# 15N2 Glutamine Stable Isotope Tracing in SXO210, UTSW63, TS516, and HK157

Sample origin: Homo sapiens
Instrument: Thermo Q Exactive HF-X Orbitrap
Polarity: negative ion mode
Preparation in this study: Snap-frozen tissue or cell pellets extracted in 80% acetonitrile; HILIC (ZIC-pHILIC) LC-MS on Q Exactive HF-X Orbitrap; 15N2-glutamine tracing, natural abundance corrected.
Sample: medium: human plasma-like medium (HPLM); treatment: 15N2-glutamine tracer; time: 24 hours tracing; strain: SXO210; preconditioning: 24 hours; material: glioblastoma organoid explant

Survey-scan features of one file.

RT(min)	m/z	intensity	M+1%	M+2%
8.89	165.031	5.9e5	-	-
8.89	257.114	5.7e5	-	-
8.89	297.107	3.0e5	-	-
8.89	237.989	2.7e5	-	-
8.89	326.000	1.1e5	-	-
8.89	123.009	9.8e4	-	-
8.89	547.168	8.8e4	-	-
8.89	77.866	8.1e4	-	-
8.91	125.024	5.1e5	-	-
8.91	165.027	4.2e5	-	-
8.91	99.009	3.7e5	-	-
8.91	221.012	2.6e5	-	-
8.91	261.059	2.4e5	-	-
8.91	359.120	2.2e5	-	-
8.91	205.052	2.0e5	-	-
8.91	123.036	1.4e5	-	-
8.91	253.050	1.3e5	-	-
8.91	341.974	1.2e5	-	-
8.91	140.043	1.1e5	-	-
8.91	323.037	1.1e5	-	-
8.91	284.029	1.0e5	-	-
8.91	112.004	9.4e4	-	-
8.91	285.026	8.8e4	-	-
8.91	95.014	8.4e4	-	-
8.91	134.047	8.1e4	-	-
8.93	248.983	2.4e5	-	-
8.93	239.147	1.8e5	-	-
8.93	265.083	1.6e5	-	-
8.93	169.098	9.6e4	-	-
8.93	94.030	7.9e4	-	-
8.94	121.054	8.3e5	-	-
8.94	154.062	5.0e5	-	-
8.94	165.006	4.7e5	-	-
8.94	165.033	3.9e5	-	-
8.94	229.012	3.8e5	-	-
8.94	315.041	8.5e4	-	-
8.94	269.248	8.0e4	-	-
8.94	94.038	6.7e4	-	-
8.94	118.051	6.1e4	-	-
8.96	341.999	1.7e5	-	-
8.96	122.035	1.4e5	-	-
8.96	85.029	1.2e5	-	-
8.96	338.984	8.0e4	-	-
8.98	558.064	6.5e5	13	-
8.98	121.032	6.3e5	-	-
8.98	165.010	3.2e5	-	-
8.98	121.027	2.9e5	-	-
8.98	165.983	2.1e5	-	-
8.98	402.072	1.5e5	-	-
8.98	165.578	1.3e5	-	-
8.98	349.095	1.1e5	-	-
8.98	163.004	1.0e5	-	-
8.98	164.148	8.4e4	-	-
9.00	232.924	9.1e5	-	-
9.00	161.048	3.1e5	-	-
9.00	342.996	1.4e5	-	-
9.00	161.007	1.3e5	-	-
9.00	281.248	1.1e5	-	-
9.00	242.176	8.5e4	-	-
9.00	254.961	7.3e4	-	-
9.00	207.051	7.0e4	-	-
9.02	131.035	4.6e5	-	-
9.02	126.019	1.1e5	-	-
9.02	207.044	9.7e4	-	-
9.02	135.031	9.1e4	-	-
9.02	99.045	6.5e4	-	-
9.04	356.993	2.4e5	-	-
9.04	292.891	1.9e5	-	-
9.04	310.902	1.8e5	-	-
9.04	183.027	1.6e5	-	-
9.04	265.019	1.5e5	-	-
9.04	331.084	1.1e5	-	-
9.04	199.001	1.1e5	-	-
9.04	221.060	1.1e5	-	-
9.04	351.997	1.1e5	-	-
9.04	72.009	9.0e4	-	-
9.04	177.040	8.0e4	-	-
9.04	271.105	7.2e4	-	-
9.04	164.035	6.3e4	-	-
9.04	165.897	6.1e4	-	-
9.06	165.036	3.2e5	-	-
9.06	323.028	3.1e5	-	-
9.06	117.056	2.7e5	-	-
9.06	143.035	2.5e5	-	-
9.06	119.059	1.7e5	-	-
9.06	165.984	1.2e5	-	-
9.06	137.035	1.0e5	-	-
9.06	269.004	9.3e4	-	-
9.06	140.035	8.6e4	-	-
9.08	352.997	6.6e5	11	52
9.08	147.030	1.5e5	-	-
9.08	613.140	1.0e5	52	-
9.08	127.897	9.7e4	-	-
9.10	333.059	6.1e5	-	-
9.10	159.030	4.8e5	-	-
9.10	261.109	8.3e4	-	-
9.12	136.052	1.1e5	-	-
9.12	241.217	8.6e4	-	-
9.12	154.966	6.8e4	-	-
9.12	374.979	6.7e4	-	-
9.12	107.025	5.7e4	-	-
9.14	167.997	4.1e5	-	-
9.14	225.007	1.1e5	-	-
9.14	127.040	7.6e4	-	-
9.14	129.032	5.7e4	-	-
9.14	128.037	5.6e4	-	-
9.16	324.945	8.9e5	-	-
9.16	369.983	4.3e5	-	-
9.16	398.955	4.1e5	-	-
9.16	228.957	3.5e5	-	-
9.16	348.998	3.5e5	18	-
9.16	250.994	3.4e5	-	-
9.16	364.011	3.1e5	-	-
9.16	445.053	2.6e5	-	-
9.16	360.971	1.9e5	-	-
9.16	385.957	1.9e5	-	-
9.16	91.030	1.7e5	-	-
9.16	302.533	1.7e5	63	-
9.16	96.009	1.7e5	-	-
9.16	94.995	1.4e5	-	-
9.16	446.050	1.4e5	-	-
9.16	266.968	1.4e5	-	-
9.16	325.945	1.1e5	-	-
9.16	476.074	1.1e5	-	-
9.16	272.964	1.0e5	-	-
9.16	134.036	9.2e4	-	-
9.16	628.056	9.1e4	-	-
9.16	332.931	8.0e4	-	-
9.16	539.981	7.6e4	-	-
9.16	355.996	6.6e4	-	-
9.16	98.974	5.5e4	-	-
9.17	606.074	9.5e5	47	10
9.17	106.041	8.9e5	-	-
9.17	347.003	8.0e5	-	-
9.17	83.025	4.6e5	-	-
9.17	618.085	1.5e5	-	-
9.17	431.071	1.2e5	-	-
9.17	99.020	1.1e5	-	-
9.17	420.933	1.0e5	-	-
9.17	82.030	8.6e4	-	-
9.17	92.025	7.8e4	-	-
9.17	190.973	7.5e4	-	-
9.17	113.061	7.3e4	-	-
9.17	172.998	6.8e4	-	-
9.19	402.923	1.5e5	-	-
9.19	342.956	1.5e5	-	-
9.19	96.987	1.3e5	-	-
9.19	139.007	8.5e4	-	-
9.19	247.967	8.4e4	-	-
9.19	326.942	8.1e4	-	-
9.19	139.975	5.8e4	-	-
9.21	181.014	2.5e5	-	-
9.21	225.254	1.6e5	-	-
9.21	114.980	1.0e5	-	-
9.21	200.955	8.8e4	-	-
9.21	156.030	7.0e4	-	-
9.21	169.031	6.2e4	-	-
9.21	141.019	5.6e4	-	-
9.23	77.040	3.2e5	-	-
9.23	289.140	1.8e5	-	-
9.23	105.019	1.5e5	-	-
9.23	96.977	8.8e4	-	-
9.23	165.579	5.8e4	-	-
9.25	121.040	1.3e5	-	-
9.25	103.040	1.1e5	-	-
9.25	225.062	7.6e4	-	-
9.25	165.099	6.8e4	-	-
9.25	156.912	6.5e4	-	-
9.25	288.949	5.5e4	-	-
9.27	129.019	3.1e5	-	-
9.27	251.003	1.3e5	-	-
9.27	85.029	1.1e5	-	-
9.27	187.097	7.8e4	-	-
9.27	238.108	6.4e4	-	-
9.29	246.981	6.7e4	-	-
9.29	270.968	5.7e4	-	-
9.31	347.040	5.8e5	16	-
9.31	426.022	2.1e5	-	-
9.31	121.039	1.1e5	-	-
9.31	171.139	9.9e4	-	-
9.31	159.066	9.8e4	-	-
9.31	306.989	9.5e4	-	-
9.31	118.023	9.1e4	-	-
9.31	149.944	8.2e4	-	-
9.33	272.883	1.4e5	-	-
9.33	165.040	1.2e5	-	-
9.33	328.981	1.1e5	-	-
9.33	154.014	6.4e4	-	-
9.37	291.083	5.3e5	13	-
9.37	121.054	3.4e5	-	-
9.37	267.029	3.1e5	-	-
9.37	165.037	2.0e5	-	-
9.37	298.931	1.3e5	-	-
9.37	119.059	1.2e5	-	-
9.37	254.913	9.7e4	-	-
9.37	282.958	9.4e4	-	-
9.37	170.997	7.8e4	-	-
9.37	131.071	6.1e4	-	-
9.37	308.057	5.4e4	-	-
9.37	213.186	5.4e4	-	-
